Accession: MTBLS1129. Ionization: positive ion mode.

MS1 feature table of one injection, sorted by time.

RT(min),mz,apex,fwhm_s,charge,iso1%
2.72,583.903,5.7e3,2,-,-
2.72,535.287,5.4e3,2,-,-
2.72,126.994,5.2e3,8,-,-
2.72,517.261,4.5e3,3,-,-
2.72,403.237,4.4e3,3,-,-
2.72,583.498,4.3e3,3,-,-
2.72,512.263,4.2e3,2,-,-
2.72,423.716,3.6e3,2,-,-
2.73,534.891,8.0e3,2,-,-
2.73,430.269,7.3e3,3,2,52
2.73,534.691,6.4e3,2,-,-
2.73,535.090,6.4e3,2,-,-
2.73,662.343,5.3e3,3,3,69
2.73,668.357,4.0e3,3,2,66
2.73,497.005,1.6e4,2,-,-
2.73,496.758,1.3e4,2,2,75
2.73,505.932,1.0e4,3,3,114
2.73,591.807,3.6e3,2,2,86
2.73,417.233,3.4e3,4,-,-
2.74,413.884,1.3e4,1,-,-
2.74,394.877,1.2e4,2,-,-
2.74,118.122,7.1e3,8,-,-
2.74,395.216,6.9e3,2,-,-
2.74,447.567,1.1e4,2,-,-
2.74,556.296,9.2e3,2,3,75
2.74,478.488,6.2e3,2,-,-
2.74,478.237,5.9e3,2,2,63
2.75,538.533,5.9e3,2,2,71
2.75,522.778,4.5e3,2,2,53
2.75,282.907,3.6e3,5,-,-
2.75,431.235,3.4e3,3,-,-
2.75,300.199,1.4e4,3,2,41
2.75,538.781,5.7e3,2,2,42
2.75,400.771,4.7e3,2,-,-
2.75,405.166,3.6e3,3,-,-
2.76,263.138,2.4e4,3,-,-
2.76,343.539,1.3e4,2,3,55
2.76,415.253,1.0e4,3,-,-
2.76,360.233,5.7e3,2,-,-
2.76,514.806,5.1e3,3,-,-
2.76,343.130,1.1e4,2,-,-
2.76,272.933,8.5e3,16,-,-
2.76,525.867,4.5e3,2,-,-
2.76,525.667,4.2e3,1,-,-
2.76,316.049,4.1e3,2,-,-
2.76,657.093,4.0e3,2,-,-
2.76,688.774,3.8e3,2,-,-
2.77,403.252,9.6e3,2,-,-
2.77,356.688,5.5e3,2,-,-
2.78,416.200,2.2e4,2,2,43
2.78,502.264,1.5e4,2,3,74
2.78,793.441,1.4e4,2,1,41
2.78,593.333,9.8e3,2,-,-
2.78,680.360,9.6e3,2,-,-
2.78,397.431,6.7e3,1,-,-
2.78,592.840,6.1e3,3,-,-
2.78,408.212,5.8e3,3,2,36
2.78,398.734,3.9e3,2,-,-
2.78,248.223,1.5e4,2,-,-
2.78,663.886,1.1e4,2,2,71
2.78,592.833,6.4e3,3,-,-
2.78,455.579,6.3e3,2,-,-
2.78,441.787,5.1e3,3,-,-
2.78,533.312,4.7e3,3,2,55
2.78,644.991,3.5e3,2,3,104
2.79,443.260,1.7e4,2,1,13
2.79,535.001,4.2e3,1,2,83
2.79,446.263,4.2e3,4,-,-
2.80,552.239,8.3e3,2,1,37
2.80,245.135,5.7e3,2,-,-
2.80,457.202,4.8e3,3,2,49
2.80,522.631,4.6e3,2,3,76
2.80,509.763,3.7e3,2,-,-
2.80,462.255,1.5e4,2,-,-
2.80,595.280,1.1e4,2,1,41
2.80,443.604,8.4e3,2,-,-
2.80,617.959,5.7e3,4,-,-
2.80,298.145,5.0e3,2,-,-
2.80,250.605,4.9e3,2,-,-
2.81,741.340,4.5e3,3,-,-
2.81,704.826,3.5e3,2,2,88
2.81,618.124,9.3e3,3,3,93
2.81,529.963,8.0e3,2,-,-
2.81,741.543,7.4e3,3,-,-
2.81,741.746,7.1e3,2,-,-
2.81,530.105,6.8e3,3,-,-
2.81,618.631,5.5e3,2,-,-
2.81,126.990,5.4e3,11,-,-
2.81,391.176,4.5e3,3,-,-
2.82,618.295,1.1e4,3,-,-
2.82,578.307,1.0e4,3,3,90
2.82,530.114,6.6e3,3,-,-
2.82,434.232,6.4e3,2,-,-
2.82,433.986,5.9e3,2,-,-
2.82,257.979,5.7e3,6,-,-
2.82,530.254,5.6e3,2,-,-
2.82,741.947,5.1e3,3,-,-
2.82,618.622,5.1e3,3,-,-
2.82,529.820,3.9e3,3,-,-
2.82,743.398,3.7e3,3,1,59
2.82,118.122,7.0e3,5,-,-
2.82,521.783,4.8e3,2,-,-
2.83,631.349,1.4e4,3,2,61
2.83,686.007,7.8e3,2,3,111
2.83,421.239,7.0e3,2,3,71
2.83,524.250,3.8e3,2,2,63
2.83,747.910,7.4e3,2,2,80
2.83,565.800,5.5e3,3,-,-
2.83,649.303,4.7e3,2,-,-
2.83,692.766,4.4e3,2,-,-
2.83,574.056,4.2e3,3,-,-
2.83,649.133,4.1e3,3,3,99
2.83,778.959,3.5e3,3,-,-
2.84,538.334,2.1e4,2,1,27
2.84,481.263,1.8e4,1,1,23
2.84,407.239,8.0e3,2,1,30
2.84,619.316,5.4e3,3,1,41
2.84,459.279,4.7e3,2,-,-
2.84,488.231,4.6e3,3,-,-
2.84,147.034,4.3e3,8,-,-
2.84,682.362,4.2e3,2,-,-
2.84,488.477,4.1e3,2,-,-
2.84,573.799,3.5e3,3,2,97
2.84,498.947,1.4e4,2,3,93
2.84,585.810,1.0e4,2,2,77
2.84,235.181,1.0e4,3,-,-
2.84,376.560,5.1e3,2,3,67
2.84,288.645,4.3e3,2,-,-
2.84,649.140,3.9e3,3,3,100
2.85,526.257,6.3e3,2,3,72
2.85,769.914,6.1e3,2,2,84
2.85,215.093,5.9e3,31,-,-
2.85,394.950,5.2e3,2,-,-
2.85,395.201,5.0e3,3,-,-
2.85,147.037,4.3e3,4,-,-
2.85,564.338,4.0e3,3,-,-
2.86,493.918,1.1e4,2,3,80
2.86,718.166,6.4e3,3,-,-
2.86,717.989,5.5e3,3,3,102
2.86,624.322,5.5e3,3,2,48
2.86,615.709,3.9e3,3,-,-
2.86,510.943,2.0e4,2,3,81
2.86,579.594,8.5e3,2,1,30
2.86,434.949,6.9e3,3,2,60
2.86,554.262,5.9e3,2,3,87
2.86,433.943,5.2e3,2,-,-
2.86,580.262,5.0e3,2,-,-
2.86,765.906,4.7e3,2,2,78
2.86,523.592,4.5e3,2,-,-
2.86,740.363,3.9e3,2,-,-
2.86,578.585,3.7e3,2,-,-
2.87,452.247,2.0e4,2,2,53
2.87,469.500,1.5e4,3,2,62
2.87,501.603,6.1e3,2,3,87
2.87,435.197,5.9e3,2,-,-
2.87,470.254,4.9e3,3,-,-
2.87,718.155,4.7e3,3,3,87
2.87,314.486,3.9e3,1,-,-
2.87,469.753,2.0e4,2,-,-
2.87,402.689,1.3e4,2,2,47
2.87,536.577,1.2e4,2,-,-
2.87,474.911,1.1e4,2,3,97
2.87,830.415,1.1e4,2,3,89
2.87,536.918,1.0e4,2,-,-
2.87,524.933,9.8e3,3,-,-
2.87,625.666,8.4e3,2,3,87
2.87,632.798,6.2e3,3,-,-
2.87,416.227,4.4e3,3,-,-
2.87,566.616,4.2e3,2,-,-
2.88,520.806,1.4e4,2,2,59
2.88,402.943,1.2e4,2,-,-
2.88,785.393,1.0e4,2,2,92
2.88,632.553,8.7e3,2,2,40
2.88,632.304,8.1e3,2,-,-
2.88,506.242,4.5e3,2,-,-
2.88,537.249,4.5e3,2,-,-
2.88,506.443,4.5e3,1,-,-
2.89,393.957,1.7e4,3,-,-
2.89,499.598,9.3e3,2,3,78
2.89,618.570,3.9e3,2,-,-
2.89,512.250,3.6e3,2,-,-
2.89,273.955,6.3e3,7,-,-
2.89,158.963,6.1e3,2,-,-
2.89,257.975,5.5e3,2,-,-
2.89,577.551,4.9e3,2,-,-
2.89,695.347,3.8e3,1,2,66
2.89,577.804,3.7e3,1,-,-
2.90,500.278,5.8e3,2,-,-
2.90,218.974,4.7e3,3,-,-
2.90,629.858,4.0e3,3,-,-
2.90,503.891,8.0e3,3,-,-
2.90,231.910,6.3e3,3,-,-
2.90,504.094,6.1e3,3,-,-
2.90,503.689,5.6e3,3,-,-
2.90,462.743,5.0e3,2,2,61
2.91,445.259,5.2e3,3,-,-
2.91,126.994,5.0e3,4,-,-
2.91,629.613,4.3e3,4,2,44
2.91,541.578,4.3e3,2,3,123
2.91,504.297,4.2e3,2,-,-
